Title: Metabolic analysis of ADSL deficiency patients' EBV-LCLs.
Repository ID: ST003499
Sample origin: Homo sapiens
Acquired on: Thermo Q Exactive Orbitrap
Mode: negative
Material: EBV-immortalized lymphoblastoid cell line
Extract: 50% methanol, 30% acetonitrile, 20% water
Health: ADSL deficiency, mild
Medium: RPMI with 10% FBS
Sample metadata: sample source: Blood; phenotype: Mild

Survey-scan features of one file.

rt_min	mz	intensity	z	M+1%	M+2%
13.27	166.975	2.5e5	-	-	-
13.27	118.942	1.7e5	-	-	-
13.27	158.935	7.9e4	-	-	-
13.27	260.883	4.9e4	-	-	-
13.29	85.030	6.9e5	1	5	-
13.29	247.057	3.3e5	-	-	-
13.31	203.056	8.7e4	-	-	-
13.31	201.077	7.6e4	-	-	-
13.33	96.978	2.1e5	-	-	-
13.33	219.186	9.7e4	-	-	-
13.33	294.868	6.1e4	-	-	-
13.36	78.959	6.1e5	-	-	-
13.36	246.062	5.8e4	-	-	-
13.36	215.093	5.7e4	-	-	-
13.38	142.917	2.4e5	-	-	-
13.38	194.869	1.0e5	-	-	-
13.40	191.056	9.8e4	-	-	-
13.42	96.977	2.3e5	-	-	-
13.42	94.993	1.4e5	-	-	-
13.42	103.015	5.5e4	-	-	-
13.42	243.087	5.4e4	-	-	-
13.42	222.765	5.4e4	-	-	-
13.44	235.954	2.3e5	-	-	-
13.44	125.900	1.3e5	-	-	-
13.44	313.931	9.6e4	-	-	-
13.44	199.061	5.8e4	-	-	-
13.44	159.030	5.1e4	-	-	-
13.46	129.092	5.4e5	-	-	-
13.46	140.919	2.3e5	-	-	-
13.46	118.918	1.2e5	-	-	-
13.48	115.040	4.5e5	-	-	-
13.51	80.917	3.2e5	-	-	-
13.51	273.883	1.4e5	-	-	-
13.51	300.885	1.2e5	-	-	-
13.51	134.895	7.2e4	-	-	-
13.51	350.861	6.7e4	-	-	-
13.51	240.144	6.5e4	-	-	-
13.51	219.190	5.2e4	-	-	-
13.51	274.881	4.8e4	-	-	-
13.53	102.056	6.7e5	-	-	-
